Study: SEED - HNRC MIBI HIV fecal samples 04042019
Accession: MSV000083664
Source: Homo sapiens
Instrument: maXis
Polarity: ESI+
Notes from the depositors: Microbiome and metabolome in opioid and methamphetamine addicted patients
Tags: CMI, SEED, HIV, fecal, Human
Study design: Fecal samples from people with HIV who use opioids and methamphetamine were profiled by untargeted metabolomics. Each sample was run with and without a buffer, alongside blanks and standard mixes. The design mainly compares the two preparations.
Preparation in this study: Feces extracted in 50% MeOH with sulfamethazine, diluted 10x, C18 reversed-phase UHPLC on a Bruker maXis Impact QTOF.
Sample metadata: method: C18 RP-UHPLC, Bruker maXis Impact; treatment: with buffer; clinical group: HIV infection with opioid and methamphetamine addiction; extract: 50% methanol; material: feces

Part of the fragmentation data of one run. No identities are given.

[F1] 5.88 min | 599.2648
133.0872 3
142.9396 22
311.1276 100
312.1313 15
313.1261 14
329.1339 3
599.2648 6

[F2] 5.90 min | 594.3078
142.9395 16
292.8932 2
311.1266 100
312.1302 13
313.1250 4
329.1405 4
544.3220 14
544.8272 9

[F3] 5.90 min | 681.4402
293.2213 3
311.1245 2
357.2813 3
415.2824 100
416.2867 27
417.2879 6
433.2937 11
434.2935 3
632.3781 4
632.8729 3

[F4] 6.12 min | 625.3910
393.9715 3
455.9882 2
475.9950 3
477.9886 4
540.0067 12
541.0092 3
558.0176 4
622.0289 100
623.0313 26
625.3929 59

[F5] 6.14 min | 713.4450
133.0867 1
713.4448 100

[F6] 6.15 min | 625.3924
133.0865 3
393.9702 2
455.9893 2
475.9952 2
477.9899 3
540.0064 8
541.0101 2
558.0170 2
622.0286 70
623.0329 17
625.3923 100

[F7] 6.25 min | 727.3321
89.0605 1
121.0650 1
133.0864 4
165.0920 1
177.1131 2
209.1188 1
221.1371 1
233.1905 2
277.2166 3
278.2195 1
459.3426 1
607.3808 1
625.3904 3
626.3969 3
627.3990 4
628.4016 1
647.4358 1
727.3313 100

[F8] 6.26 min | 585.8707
89.0612 15
102.0682 2
133.0870 20
144.0776 5
147.0807 3
166.0905 4
177.1130 11
188.1040 3
221.1376 3
254.2094 2
316.1867 100
317.1901 16
359.2313 3
393.2134 3
405.2372 3
437.2350 4
481.2618 4
525.2900 5
569.3106 6
583.3086 2

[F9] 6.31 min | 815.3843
89.0615 2
133.0869 3
165.0925 1
175.0972 1
177.1129 2
221.1413 1
233.1912 2
277.2173 3
278.2236 1
483.2495 2
542.3231 2
543.3257 1
713.4442 4
714.4484 9
715.4521 8
716.4545 2
735.4911 1
736.4905 1
815.3837 100

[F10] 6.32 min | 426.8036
90.0562 65
183.1753 7
223.1372 15
225.1525 9
239.1339 7
241.1486 26
259.1589 21
261.1759 9
266.1793 68
267.1840 14
272.2231 8
284.1903 97
285.1931 18
302.2010 88
303.2044 16
310.1694 79
311.1743 16
320.2116 15
328.1799 100
329.1843 18
346.1907 26
399.2150 8

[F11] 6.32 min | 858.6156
316.1867 100
317.1900 17
757.4725 4
758.4746 10
759.4774 3

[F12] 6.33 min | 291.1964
95.0867 8
98.9612 4
109.1032 4
109.9910 6
112.0380 13
127.9987 4
146.0125 5
160.9994 6
223.1379 18
239.1371 4
241.1473 26
243.1617 7
254.2146 11
259.1588 17
264.1620 5
266.1790 64
267.1817 11
277.1730 5
282.1788 6
283.1783 5
284.1907 100
285.1903 12

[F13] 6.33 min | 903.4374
89.0610 1
133.0865 4
165.0920 1
175.0983 1
177.1130 2
221.1403 1
233.1906 1
277.2173 3
278.2194 1
316.1882 1
321.2405 1
609.3799 1
636.4184 1
801.4990 7
802.5001 25
803.5026 15
804.5062 3
805.5109 1
823.5403 1
824.5495 1
900.4249 1
903.4362 100

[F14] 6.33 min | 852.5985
89.0608 2
133.0874 4
177.1136 3
277.2170 4
310.1704 5
311.1273 15
316.1870 51
328.1809 9
346.1912 2
399.2164 3
537.3959 2
581.3839 41
582.3911 17
583.3930 4
735.4890 4
736.4921 2
752.5164 17
753.5198 10
757.4716 100
758.4750 39
759.4762 6

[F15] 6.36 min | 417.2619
113.0627 3
125.0207 2
303.2083 2
315.2276 17
316.2365 4
357.2406 7
403.2448 3
417.2617 100

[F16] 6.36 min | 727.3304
89.0618 1
121.0629 1
133.0860 1
165.0924 1
177.1120 1
214.1546 1
233.1889 1
277.2175 2
294.2011 2
313.2766 8
314.2798 1
316.1861 1
454.2948 2
459.3441 1
607.3832 1
625.3940 1
626.3980 1
627.3994 3
727.3312 100

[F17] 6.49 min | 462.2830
96.0064 2
140.0350 2
155.0580 2
199.0964 3
412.2567 2
412.7430 3
447.2788 4
448.2812 2
462.2829 100

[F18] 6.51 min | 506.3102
195.0016 4
313.2771 4
314.2793 2
456.2681 5
456.7786 2
491.2939 5
506.3108 100

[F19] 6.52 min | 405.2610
149.1312 5
293.1372 4
311.1286 5
403.2433 13
405.2632 100

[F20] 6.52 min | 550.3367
87.0452 3
89.0624 3
128.9570 3
133.0856 4
165.0901 4
233.1890 4
500.2991 9
500.7952 5
501.3044 3
535.3303 5
548.2471 3
550.3349 100

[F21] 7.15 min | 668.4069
345.2408 4
668.4058 100

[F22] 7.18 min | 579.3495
87.0453 1
579.3506 100

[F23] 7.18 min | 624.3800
393.9723 3
455.9881 2
475.9939 2
477.9888 4
540.0066 11
558.0164 3
622.0288 100
624.3801 18

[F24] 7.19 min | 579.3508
87.0453 1
579.3510 100

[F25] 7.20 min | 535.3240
133.0864 1
535.3242 100

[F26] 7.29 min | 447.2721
165.0912 3
184.0710 1
335.1464 2
369.2945 1
447.2724 100

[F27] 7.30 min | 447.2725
125.0224 1
154.0582 1
165.0919 2
169.0496 1
184.0733 2
197.0789 1
335.1458 3
336.1511 1
447.2717 100

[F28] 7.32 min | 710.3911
130.0323 2
133.0887 2
175.0705 1
177.1114 2
218.0829 1
233.1904 3
277.2175 3
707.4529 6
708.4929 2
710.3914 100

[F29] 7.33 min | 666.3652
80.9466 1
86.0062 1
89.0622 1
121.0669 1
128.9513 1
133.0882 2
165.0924 1
176.0545 1
177.1123 1
221.1375 1
233.1914 3
234.1972 1
277.2170 2
339.2946 1
607.3867 2
608.3839 1
622.0400 1
647.4286 1
663.4194 2
664.4292 1
666.3647 100

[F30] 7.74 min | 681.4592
401.2695 1
681.4595 100

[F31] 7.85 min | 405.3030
293.1350 3
402.2737 3
403.2607 4
405.3007 100

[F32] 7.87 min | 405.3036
293.1446 4
319.2024 3
337.2103 8
338.2116 6
403.2791 4
405.3005 100

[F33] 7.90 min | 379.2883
81.0733 5
91.0571 5
93.0715 4
105.0721 3
121.1045 6
123.1196 4
131.0025 3
133.1028 4
135.1201 4
147.1203 4
321.2128 6
322.2168 2
336.1747 6
339.2265 5
340.2300 4
357.2326 3
377.2737 21
379.2870 100

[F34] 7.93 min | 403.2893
293.1427 1
319.2023 1
337.2095 1
343.2657 3
344.2675 1
401.2780 1
403.2890 100

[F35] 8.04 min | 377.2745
93.0735 14
95.0877 7
109.1034 17
113.0631 19
121.0651 5
121.1059 8
122.1079 6
123.1183 7
125.0238 12
135.1239 5
149.1363 13
295.2689 16
377.2751 100

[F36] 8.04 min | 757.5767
125.0246 3
377.2751 83
378.2790 20
379.2830 3
403.2910 100
404.2944 24
405.2978 4

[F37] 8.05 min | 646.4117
89.0629 2
133.0899 4
177.1146 1
233.1916 1
239.1137 1
508.5219 1
643.4001 1
643.4857 1
643.9040 1
644.4890 1
646.4105 100

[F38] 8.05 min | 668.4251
89.0612 6
133.0889 7
233.1966 2
239.1112 3
317.2217 2
377.2740 3
403.2878 2
524.5471 2
624.4069 3
624.9016 6
665.4255 2
668.4230 100

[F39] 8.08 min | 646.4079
133.0885 5
134.0907 2
233.1929 2
264.2769 2
403.2816 2
508.5131 2
602.8844 2
646.4078 100

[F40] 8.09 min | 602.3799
89.0606 2
133.0902 4
171.0662 1
200.1034 1
337.2082 2
403.2844 1
581.3807 1
599.3610 3
602.3785 100

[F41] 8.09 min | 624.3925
393.9775 2
455.9944 3
476.0002 2
477.9968 5
540.0129 11
558.0250 4
622.0366 100
624.3954 4

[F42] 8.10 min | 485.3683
129.0940 8
376.1805 5
485.3656 100

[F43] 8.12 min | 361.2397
79.0563 3
81.0714 5
95.0521 9
95.0881 4
107.0514 3
278.1962 7
359.2193 6
361.2401 100

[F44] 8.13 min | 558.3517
89.0632 4
185.9940 2
239.1120 3
558.3514 100

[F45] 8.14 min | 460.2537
148.1215 3
165.0928 8
201.1665 4
401.2679 20
402.2754 10
403.2864 3
427.3604 3
460.2537 100

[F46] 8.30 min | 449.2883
379.2833 7
387.2863 7
446.3734 5
447.3089 29
449.2899 100

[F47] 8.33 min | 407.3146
127.0370 3
128.0164 5
130.0358 4
147.1156 2
158.0294 14
160.0060 4
172.0071 6
186.0234 4
187.0320 2
198.0193 4
200.0379 4
212.0428 3
228.0649 2
293.1360 2
312.1703 3
321.2122 10
339.2220 20
340.2297 4
357.2322 6
405.2622 100
405.4173 4
407.3141 32

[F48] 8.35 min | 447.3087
125.0232 2
165.0927 2
187.0378 1
379.2814 2
387.2917 9
444.3501 2
445.3484 3
447.3087 100

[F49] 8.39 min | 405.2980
125.0215 4
321.2139 4
323.2944 3
339.2188 6
360.3239 8
361.3244 3
405.2974 100

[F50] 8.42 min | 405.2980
112.0496 3
125.0248 2
171.0670 3
293.1375 2
294.1342 3
321.2081 6
339.2220 6
360.3238 13
361.3260 6
403.2512 5
405.2948 100

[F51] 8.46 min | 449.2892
133.0247 4
327.2253 10
337.1657 7
415.2809 4
447.2814 5
449.2869 100

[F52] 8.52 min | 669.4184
117.0937 2
667.9072 4
669.4179 100

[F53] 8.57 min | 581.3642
145.1034 3
157.1014 2
216.9214 3
397.3659 11
581.3691 100

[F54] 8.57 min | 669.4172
133.0883 4
525.5405 2
637.4391 2
667.4021 10
667.8965 3
669.4169 100

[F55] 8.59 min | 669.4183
177.1643 3
666.4224 3
667.4058 10
667.9061 9
669.4206 100

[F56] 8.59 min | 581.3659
184.8908 2
264.2724 5
397.3626 5
564.5680 2
569.8051 2
579.3552 5
581.3655 100

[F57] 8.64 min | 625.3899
393.9714 3
455.9872 2
475.9908 3
477.9906 5
540.0053 12
541.0109 3
558.0174 4
622.0285 100
623.0311 24
625.3930 7

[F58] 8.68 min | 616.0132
121.0661 18
233.1875 26
277.2202 18
331.9541 14
407.2059 31
451.2314 31
475.9918 32
477.9830 20
478.2834 19
522.3118 13
540.0021 41
613.4330 15
616.0111 100

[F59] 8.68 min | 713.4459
255.2143 4
282.2765 4
304.2634 4
306.2812 21
537.3439 4
711.4772 3
711.5109 5
713.4430 100

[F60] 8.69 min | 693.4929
133.0855 3
226.2570 4
268.2776 3
355.2612 16
356.2689 3
373.2796 3
550.5092 3
552.5235 3
690.4171 12
690.9208 10
691.4296 5
691.4944 5
691.8886 3
693.4899 100

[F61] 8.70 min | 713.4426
121.1029 4
306.2806 16
397.2077 3
574.5067 3
681.9279 3
711.4423 4
711.5636 3
713.4437 100

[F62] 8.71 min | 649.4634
133.0857 3
165.0911 2
226.2538 3
252.2651 3
255.2158 2
262.2508 8
264.2694 5
265.2722 3
268.2745 3
277.2171 3
282.2783 3
546.8287 2
616.3810 2
629.6067 2
645.9126 4
646.3970 35
646.8947 11
647.4003 6
647.8870 2
649.4633 100

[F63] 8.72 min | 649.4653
89.0600 4
233.1953 5
262.2560 6
264.2680 10
268.2750 5
277.2170 7
280.2609 4
546.8267 4
646.3989 28
646.8998 25
647.4014 12
647.9067 3
649.4658 100
